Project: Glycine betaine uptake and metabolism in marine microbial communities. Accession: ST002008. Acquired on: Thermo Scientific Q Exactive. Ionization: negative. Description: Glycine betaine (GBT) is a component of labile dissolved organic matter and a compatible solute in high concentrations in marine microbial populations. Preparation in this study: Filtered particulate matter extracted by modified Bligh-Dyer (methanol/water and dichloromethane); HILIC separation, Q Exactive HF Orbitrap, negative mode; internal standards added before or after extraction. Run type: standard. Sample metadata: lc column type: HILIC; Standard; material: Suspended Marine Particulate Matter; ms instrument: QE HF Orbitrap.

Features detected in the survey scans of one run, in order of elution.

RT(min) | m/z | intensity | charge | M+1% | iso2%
14.21 | 138.937 | 2.8e5 | - | - | -
14.21 | 96.888 | 2.5e5 | - | - | -
14.21 | 314.144 | 1.4e5 | - | - | -
14.23 | 60.979 | 2.6e5 | - | - | -
14.24 | 96.910 | 4.7e5 | - | - | -
14.24 | 96.908 | 3.5e5 | - | - | -
14.26 | 114.935 | 4.0e5 | - | - | -
14.26 | 95.951 | 2.8e5 | - | - | -
14.27 | 61.998 | 2.1e5 | - | - | -
14.29 | 98.024 | 4.8e5 | - | - | -
14.29 | 96.977 | 4.2e5 | - | - | -
14.29 | 101.060 | 3.4e5 | - | - | -
14.31 | 227.998 | 2.2e5 | - | - | -
14.31 | 213.073 | 1.8e5 | - | - | -
14.31 | 125.899 | 1.3e5 | - | - | -
14.34 | 157.051 | 6.8e5 | - | - | -
14.34 | 105.045 | 5.9e5 | - | - | -
14.34 | 133.051 | 3.9e5 | - | - | -
14.34 | 92.024 | 3.9e5 | - | - | -
14.34 | 93.008 | 3.5e5 | - | - | -
14.34 | 144.056 | 3.2e5 | - | - | -
14.34 | 186.078 | 2.9e5 | - | - | -
14.34 | 175.062 | 2.8e5 | - | - | -
14.34 | 177.077 | 2.3e5 | - | - | -
14.34 | 190.073 | 2.3e5 | - | - | -
14.34 | 173.082 | 1.4e5 | - | - | -
14.34 | 156.939 | 1.3e5 | - | - | -
14.35 | 337.906 | 6.8e5 | - | - | -
14.35 | 259.840 | 2.9e5 | - | - | -
14.35 | 339.904 | 2.4e5 | - | - | -
14.35 | 63.999 | 2.3e5 | - | - | -
14.37 | 84.008 | 2.3e5 | - | - | -
14.38 | 122.035 | 3.9e5 | - | - | -
14.38 | 88.003 | 3.6e5 | - | - | -
14.38 | 434.814 | 3.2e5 | - | - | -
14.38 | 336.859 | 2.2e5 | - | - | -
14.38 | 124.051 | 1.7e5 | - | - | -
14.40 | 121.051 | 5.1e5 | - | - | -
14.40 | 136.051 | 5.0e5 | - | - | -
14.40 | 163.062 | 4.3e5 | - | - | -
14.40 | 159.067 | 4.2e5 | - | - | -
14.40 | 172.062 | 2.1e5 | - | - | -
14.40 | 72.992 | 1.3e5 | - | - | -
14.41 | 66.009 | 3.4e5 | - | - | -
14.41 | 110.035 | 2.7e5 | - | - | -
14.41 | 65.997 | 2.3e5 | - | - | -
14.41 | 108.019 | 2.2e5 | - | - | -
14.41 | 112.998 | 1.9e5 | - | - | -
14.41 | 336.847 | 1.7e5 | - | - | -
14.41 | 138.019 | 1.6e5 | - | - | -
14.41 | 125.035 | 1.6e5 | - | - | -
14.41 | 96.008 | 1.5e5 | - | - | -
14.41 | 133.059 | 1.2e5 | - | - | -
14.45 | 61.027 | 3.6e5 | - | - | -
14.45 | 238.879 | 2.8e5 | - | - | -
14.46 | 226.054 | 2.0e5 | - | - | -
14.46 | 171.102 | 1.0e5 | - | - | -
14.48 | 61.036 | 2.7e5 | - | - | -
14.48 | 176.932 | 2.7e5 | - | - | -
14.48 | 171.138 | 1.8e5 | - | - | -
14.51 | 210.059 | 1.5e5 | - | - | -
14.51 | 158.934 | 1.2e5 | - | - | -
14.53 | 157.086 | 1.3e5 | - | - | -
14.54 | 114.935 | 3.3e5 | - | - | -
14.54 | 199.170 | 1.4e5 | - | - | -
14.57 | 60.870 | 6.0e5 | - | - | -
14.57 | 100.984 | 2.4e5 | - | - | -
14.57 | 249.970 | 1.0e5 | - | - | -
14.59 | 128.967 | 1.4e5 | - | - | -
14.62 | 114.935 | 3.2e5 | - | - | -
14.62 | 227.995 | 2.0e5 | - | - | -
14.62 | 99.925 | 1.1e5 | - | - | -
14.64 | 61.005 | 2.5e5 | - | - | -
14.64 | 198.078 | 1.9e5 | - | - | -
14.64 | 74.023 | 1.6e5 | - | - | -
14.64 | 100.039 | 1.2e5 | - | - | -
14.67 | 118.040 | 3.8e5 | - | - | -
14.67 | 60.947 | 2.5e5 | - | - | -
14.67 | 60.957 | 2.3e5 | - | - | -
14.67 | 177.078 | 1.8e5 | - | - | -
14.67 | 149.046 | 1.2e5 | - | - | -
14.67 | 184.062 | 1.1e5 | - | - | -
14.68 | 110.035 | 2.5e5 | - | - | -
14.68 | 60.979 | 2.2e5 | - | - | -
14.68 | 133.059 | 1.8e5 | - | - | -
14.68 | 117.928 | 1.5e5 | - | - | -
14.68 | 215.074 | 1.3e5 | - | - | -
14.68 | 80.916 | 1.1e5 | - | - | -
14.70 | 61.998 | 1.9e5 | - | - | -
14.70 | 253.903 | 1.1e5 | - | - | -
14.70 | 87.019 | 9.8e4 | - | - | -
14.71 | 129.091 | 1.9e5 | - | - | -
14.71 | 175.024 | 1.7e5 | - | - | -
14.71 | 114.019 | 1.7e5 | - | - | -
14.71 | 214.080 | 1.4e5 | - | - | -
14.71 | 284.268 | 1.3e5 | - | - | -
14.71 | 110.043 | 8.4e4 | - | - | -
14.76 | 242.873 | 1.4e5 | - | - | -
14.78 | 199.170 | 1.2e5 | - | - | -
14.79 | 60.967 | 4.9e5 | - | - | -
14.79 | 66.009 | 2.8e5 | - | - | -
14.79 | 100.039 | 1.3e5 | - | - | -
14.81 | 331.000 | 1.1e5 | - | - | -
14.82 | 143.070 | 1.8e5 | - | - | -
14.82 | 272.925 | 1.5e5 | - | - | -
14.84 | 63.999 | 1.7e5 | - | - | -
14.84 | 118.008 | 1.3e5 | - | - | -
14.84 | 144.056 | 1.3e5 | - | - | -
14.85 | 239.871 | 1.5e5 | - | - | -
14.85 | 93.008 | 1.5e5 | - | - | -
14.85 | 256.911 | 1.3e5 | - | - | -
14.85 | 157.086 | 1.1e5 | - | - | -
14.87 | 114.935 | 2.9e5 | - | - | -
14.87 | 338.896 | 9.7e4 | - | - | -
14.87 | 171.102 | 9.4e4 | - | - | -
14.88 | 60.981 | 4.3e5 | - | - | -
14.88 | 60.967 | 3.8e5 | - | - | -
14.92 | 140.965 | 4.9e5 | - | - | -
14.92 | 137.035 | 1.9e5 | - | - | -
14.92 | 234.872 | 1.9e5 | - | - | -
14.92 | 117.928 | 1.4e5 | - | - | -
14.92 | 166.054 | 1.2e5 | - | - | -
14.92 | 125.899 | 8.5e4 | - | - | -
14.93 | 156.942 | 2.6e5 | - | - | -
14.93 | 238.870 | 2.4e5 | - | - | -
14.95 | 114.935 | 3.3e5 | - | - | -
14.95 | 256.947 | 1.7e5 | - | - | -
14.95 | 236.870 | 1.6e5 | - | - | -
14.95 | 156.894 | 1.5e5 | - | - | -
14.95 | 180.989 | 1.3e5 | - | - | -
14.95 | 174.974 | 1.2e5 | - | - | -
14.96 | 61.027 | 3.3e5 | - | - | -
14.96 | 60.973 | 2.1e5 | - | - | -
14.96 | 237.871 | 2.0e5 | - | - | -
14.96 | 94.029 | 1.4e5 | - | - | -
14.98 | 240.871 | 3.8e5 | - | - | -
14.98 | 227.992 | 1.9e5 | - | - | -
14.98 | 159.893 | 1.7e5 | - | - | -
14.98 | 284.268 | 1.6e5 | - | - | -
14.98 | 272.925 | 1.6e5 | - | - | -
14.99 | 134.035 | 4.9e5 | - | - | -
14.99 | 107.024 | 4.3e5 | - | - | -
14.99 | 175.062 | 4.3e5 | - | - | -
14.99 | 186.078 | 3.6e5 | - | - | -
14.99 | 147.067 | 3.2e5 | - | - | -
14.99 | 177.078 | 3.1e5 | - | - | -
14.99 | 149.046 | 3.1e5 | - | - | -
14.99 | 202.073 | 3.1e5 | - | - | -
14.99 | 172.062 | 3.0e5 | - | - | -
14.99 | 187.062 | 2.6e5 | - | - | -
14.99 | 90.009 | 2.3e5 | - | - | -
14.99 | 190.073 | 1.8e5 | - | - | -
14.99 | 144.056 | 1.7e5 | - | - | -
14.99 | 184.062 | 1.6e5 | - | - | -
14.99 | 161.046 | 1.6e5 | - | - | -
14.99 | 173.046 | 1.5e5 | - | - | -
14.99 | 173.083 | 1.3e5 | - | - | -
14.99 | 230.967 | 8.4e4 | - | - | -
15.01 | 118.040 | 5.9e5 | - | - | -
15.01 | 105.045 | 5.3e5 | - | - | -
15.01 | 171.067 | 5.1e5 | - | - | -
15.01 | 130.040 | 4.6e5 | - | - | -
15.01 | 159.067 | 4.3e5 | - | - | -
15.01 | 162.067 | 3.0e5 | - | - | -
15.01 | 160.892 | 2.0e5 | - | - | -
15.01 | 198.078 | 1.9e5 | - | - | -
15.01 | 61.009 | 1.8e5 | - | - | -
15.01 | 191.093 | 1.2e5 | - | - | -
15.01 | 322.919 | 1.1e5 | - | - | -
15.03 | 96.056 | 1.2e5 | - | - | -
15.04 | 226.054 | 1.5e5 | - | - | -
15.06 | 89.023 | 1.1e5 | - | - | -
15.06 | 161.893 | 1.0e5 | - | - | -
15.06 | 164.895 | 8.8e4 | - | - | -
15.07 | 114.935 | 3.2e5 | - | - | -
15.07 | 129.091 | 1.9e5 | - | - | -
15.07 | 171.138 | 1.5e5 | - | - | -
15.09 | 280.906 | 2.0e5 | - | - | -
15.09 | 191.975 | 8.8e4 | - | - | -
15.10 | 138.019 | 1.1e5 | - | - | -
15.12 | 66.009 | 5.0e5 | - | - | -
15.12 | 65.997 | 3.8e5 | - | - | -
15.12 | 60.967 | 3.7e5 | - | - | -
15.12 | 124.051 | 3.6e5 | - | - | -
15.12 | 99.019 | 3.1e5 | - | - | -
15.12 | 125.035 | 1.8e5 | - | - | -
15.12 | 198.956 | 1.7e5 | - | - | -
15.13 | 136.051 | 6.5e5 | - | - | -
15.13 | 121.051 | 6.4e5 | - | - | -
15.13 | 133.051 | 4.0e5 | - | - | -
15.13 | 123.055 | 3.6e5 | - | - | -
15.13 | 121.040 | 2.8e5 | - | - | -
15.13 | 114.019 | 2.1e5 | - | - | -
15.13 | 173.082 | 1.8e5 | - | - | -
15.13 | 239.871 | 1.3e5 | - | - | -
15.15 | 130.040 | 5.7e5 | - | - | -
15.15 | 118.040 | 4.7e5 | - | - | -
15.15 | 122.035 | 4.3e5 | - | - | -
15.15 | 90.009 | 3.6e5 | - | - | -
15.15 | 189.078 | 3.4e5 | - | - | -
15.15 | 149.046 | 2.3e5 | - | - | -
15.15 | 172.062 | 2.0e5 | - | - | -
15.15 | 80.011 | 1.8e5 | - | - | -
15.15 | 222.915 | 1.7e5 | - | - | -
15.15 | 239.923 | 8.6e4 | - | - | -
15.17 | 132.983 | 6.3e5 | - | - | -
15.17 | 304.921 | 9.5e4 | - | - | -
15.18 | 114.935 | 3.3e5 | - | - | -
15.18 | 246.930 | 2.0e5 | - | - | -
15.18 | 143.070 | 1.4e5 | - | - | -
15.18 | 152.983 | 1.0e5 | - | - | -
15.20 | 199.170 | 1.2e5 | - | - | -
15.21 | 162.893 | 2.0e5 | - | - | -
15.23 | 148.961 | 3.9e5 | - | - | -
15.23 | 265.910 | 1.9e5 | - | - | -
15.23 | 116.933 | 1.8e5 | - | - | -
15.24 | 227.994 | 2.0e5 | - | - | -
15.24 | 226.054 | 1.7e5 | - | - | -
15.26 | 60.870 | 6.0e5 | - | - | -
15.27 | 122.966 | 1.1e5 | - | - | -
15.29 | 190.974 | 2.5e5 | - | - | -
15.29 | 85.028 | 1.6e5 | - | - | -
15.29 | 245.914 | 1.4e5 | - | - | -
15.29 | 100.039 | 7.2e4 | - | - | -
15.34 | 130.040 | 6.3e5 | - | - | -
15.34 | 150.067 | 6.2e5 | - | - | -
15.34 | 157.051 | 6.0e5 | - | - | -
15.34 | 118.040 | 5.4e5 | - | - | -
15.34 | 95.024 | 5.3e5 | - | - | -
15.34 | 175.062 | 4.8e5 | - | - | -
15.34 | 189.078 | 4.2e5 | - | - | -
15.34 | 138.066 | 4.1e5 | - | - | -
15.34 | 162.067 | 3.6e5 | - | - | -
15.34 | 149.046 | 3.2e5 | - | - | -
15.34 | 177.078 | 3.0e5 | - | - | -
15.34 | 146.071 | 3.0e5 | - | - | -
15.34 | 144.056 | 2.8e5 | - | - | -
15.34 | 190.073 | 2.5e5 | - | - | -
15.34 | 198.078 | 2.2e5 | - | - | -
15.34 | 173.083 | 2.1e5 | - | - | -
15.34 | 202.073 | 1.6e5 | - | - | -
15.34 | 339.905 | 1.6e5 | - | - | -
15.34 | 96.056 | 1.6e5 | - | - | -
15.34 | 108.056 | 1.3e5 | - | - | -
15.34 | 164.082 | 1.2e5 | - | - | -
15.34 | 138.019 | 9.6e4 | - | - | -
15.35 | 114.935 | 3.6e5 | - | - | -
15.35 | 63.999 | 2.1e5 | - | - | -
15.35 | 133.984 | 2.1e5 | - | - | -
15.35 | 214.933 | 1.5e5 | - | - | -
15.35 | 173.977 | 9.8e4 | - | - | -
15.37 | 171.067 | 5.1e5 | - | - | -
15.37 | 159.067 | 5.0e5 | - | - | -
15.37 | 133.051 | 4.4e5 | - | - | -
15.37 | 186.078 | 4.0e5 | - | - | -
15.37 | 61.998 | 1.9e5 | - | - | -
15.37 | 161.046 | 1.8e5 | - | - | -
15.37 | 222.915 | 1.6e5 | - | - | -
15.37 | 174.974 | 1.2e5 | - | - | -
15.38 | 253.903 | 1.4e5 | - | - | -
15.38 | 139.937 | 8.7e4 | - | - | -
15.41 | 188.954 | 2.0e5 | - | - | -
15.41 | 115.003 | 1.4e5 | - | - | -
15.41 | 210.059 | 1.1e5 | - | - | -
15.43 | 60.967 | 3.0e5 | - | - | -
15.45 | 199.170 | 1.4e5 | - | - | -
15.46 | 331.000 | 1.9e5 | - | - | -
15.48 | 248.922 | 1.0e5 | - | - | -
15.49 | 103.003 | 2.5e5 | - | - | -
15.49 | 162.959 | 1.6e5 | - | - | -
15.51 | 227.991 | 1.9e5 | - | - | -
15.51 | 203.929 | 1.2e5 | - | - | -
15.51 | 304.921 | 1.1e5 | - | - | -
15.52 | 136.051 | 6.6e5 | - | - | -
15.52 | 134.071 | 1.8e5 | - | - | -
15.52 | 213.073 | 1.6e5 | - | - | -
15.52 | 222.915 | 1.3e5 | - | - | -
15.54 | 65.013 | 5.9e5 | - | - | -
15.54 | 111.019 | 2.3e5 | - | - | -
15.54 | 125.035 | 2.3e5 | - | - | -
15.54 | 100.003 | 9.0e4 | - | - | -
15.56 | 245.914 | 1.5e5 | - | - | -
15.56 | 240.946 | 9.8e4 | - | - | -
15.57 | 227.993 | 2.1e5 | - | - | -
15.60 | 61.010 | 1.8e5 | - | - | -
15.60 | 214.934 | 1.3e5 | - | - | -
15.63 | 60.967 | 4.0e5 | - | - | -
15.63 | 152.046 | 1.4e5 | - | - | -
15.63 | 111.936 | 1.0e5 | - | - | -
15.65 | 339.905 | 1.6e5 | - | - | -
15.66 | 133.040 | 2.4e5 | - | - | -
15.66 | 133.059 | 2.2e5 | - | - | -
15.66 | 117.928 | 1.8e5 | - | - | -
15.66 | 137.035 | 1.6e5 | - | - | -
15.66 | 227.989 | 1.6e5 | - | - | -
15.66 | 160.892 | 1.1e5 | - | - | -
15.70 | 143.915 | 9.5e4 | - | - | -
15.71 | 61.027 | 3.1e5 | - | - | -
15.71 | 63.999 | 1.7e5 | - | - | -
15.73 | 180.957 | 4.5e5 | - | - | -
15.73 | 61.036 | 2.3e5 | - | - | -
15.73 | 61.011 | 1.7e5 | - | - | -
15.74 | 116.933 | 1.9e5 | - | - | -
15.74 | 280.983 | 8.9e4 | - | - | -
15.77 | 203.929 | 1.4e5 | - | - | -
15.79 | 61.998 | 2.0e5 | - | - | -
15.79 | 183.067 | 1.6e5 | - | - | -
15.79 | 120.019 | 1.2e5 | - | - | -
15.79 | 143.071 | 1.1e5 | - | - | -
15.81 | 121.051 | 6.7e5 | - | - | -
15.81 | 131.035 | 6.5e5 | - | - | -
15.81 | 120.056 | 6.0e5 | - | - | -
15.81 | 134.035 | 5.9e5 | - | - | -
15.81 | 130.040 | 5.6e5 | - | - | -
15.81 | 159.067 | 5.1e5 | - | - | -
15.81 | 133.051 | 4.8e5 | - | - | -
15.81 | 123.055 | 3.9e5 | - | - | -
15.81 | 144.056 | 2.9e5 | - | - | -
15.81 | 187.062 | 2.6e5 | - | - | -
15.81 | 161.046 | 2.3e5 | - | - | -
15.81 | 172.062 | 2.2e5 | - | - | -
15.81 | 173.046 | 2.1e5 | - | - | -
15.81 | 96.056 | 1.8e5 | - | - | -
15.81 | 265.910 | 1.8e5 | - | - | -
15.81 | 201.078 | 1.7e5 | - | - | -
15.81 | 111.936 | 1.3e5 | - | - | -
15.81 | 123.019 | 1.3e5 | - | - | -
15.81 | 179.057 | 1.2e5 | - | - | -
15.81 | 94.029 | 1.1e5 | - | - | -
15.81 | 100.003 | 1.0e5 | - | - | -
15.82 | 105.045 | 6.7e5 | - | - | -
15.82 | 110.035 | 5.6e5 | - | - | -
15.82 | 150.066 | 5.5e5 | - | - | -
15.82 | 95.024 | 5.4e5 | - | - | -
15.82 | 111.055 | 4.9e5 | - | - | -
15.82 | 171.067 | 4.6e5 | - | - | -
15.82 | 186.078 | 4.1e5 | - | - | -
15.82 | 175.062 | 4.0e5 | - | - | -
15.82 | 97.040 | 3.3e5 | - | - | -
15.82 | 162.067 | 3.2e5 | - | - | -
15.82 | 138.066 | 3.2e5 | - | - | -
15.82 | 121.040 | 3.1e5 | - | - | -
15.82 | 189.078 | 3.0e5 | - | - | -
15.82 | 116.024 | 2.8e5 | - | - | -
15.82 | 149.046 | 2.7e5 | - | - | -
15.82 | 160.051 | 2.5e5 | - | - | -
15.82 | 198.078 | 2.5e5 | - | - | -
15.82 | 164.046 | 2.4e5 | - | - | -
15.82 | 190.073 | 2.2e5 | - | - | -
15.82 | 113.035 | 2.1e5 | - | - | -
15.82 | 146.035 | 2.0e5 | - | - | -
15.82 | 93.008 | 2.0e5 | - | - | -
15.82 | 166.061 | 1.8e5 | - | - | -
15.82 | 216.089 | 1.8e5 | - | - | -
15.82 | 203.093 | 1.6e5 | - | - | -
15.82 | 228.089 | 1.6e5 | - | - | -
15.82 | 119.024 | 1.5e5 | - | - | -
15.82 | 272.924 | 1.4e5 | - | - | -
15.82 | 119.060 | 1.3e5 | - | - | -
15.82 | 185.082 | 1.3e5 | - | - | -
15.82 | 108.056 | 1.0e5 | - | - | -
15.84 | 157.051 | 5.1e5 | - | - | -
15.84 | 238.949 | 2.9e5 | - | - | -
15.84 | 134.981 | 2.4e5 | - | - | -
15.84 | 174.067 | 1.7e5 | - | - | -
15.84 | 191.093 | 1.3e5 | - | - | -
15.84 | 156.056 | 1.2e5 | - | - | -
15.84 | 164.082 | 1.0e5 | - | - | -
15.85 | 60.967 | 3.0e5 | - | - | -
15.85 | 171.138 | 2.0e5 | - | - | -
15.85 | 112.998 | 1.8e5 | - | - | -
15.87 | 96.008 | 1.8e5 | - | - | -
15.87 | 85.028 | 1.5e5 | - | - | -
15.87 | 166.054 | 9.8e4 | - | - | -
15.90 | 61.026 | 2.5e5 | - | - | -
15.90 | 226.054 | 1.7e5 | - | - | -
15.90 | 214.933 | 1.4e5 | - | - | -
15.91 | 114.935 | 3.6e5 | - | - | -
15.93 | 140.965 | 4.7e5 | - | - | -
15.93 | 61.005 | 2.7e5 | - | - | -
15.93 | 60.975 | 1.5e5 | - | - | -
15.93 | 88.039 | 8.8e4 | - | - | -
15.96 | 209.009 | 5.8e5 | - | - | -
15.96 | 165.019 | 3.9e5 | - | - | -
15.96 | 60.979 | 1.8e5 | - | - | -
15.96 | 80.011 | 1.6e5 | - | - | -
15.99 | 206.952 | 2.6e5 | - | - | -
15.99 | 198.956 | 1.5e5 | - | - | -
15.99 | 157.086 | 1.1e5 | - | - | -
15.99 | 322.919 | 8.3e4 | - | - | -
16.01 | 239.949 | 1.1e5 | - | - | -
16.02 | 171.067 | 4.9e5 | - | - | -
16.02 | 227.990 | 2.5e5 | - | - | -
16.02 | 201.078 | 1.7e5 | - | - | -
16.02 | 87.019 | 1.3e5 | - | - | -
16.02 | 110.043 | 1.3e5 | - | - | -
16.02 | 162.959 | 8.6e4 | - | - | -
16.04 | 121.051 | 6.0e5 | - | - | -
16.04 | 118.040 | 5.2e5 | - | - | -
16.04 | 150.066 | 5.1e5 | - | - | -
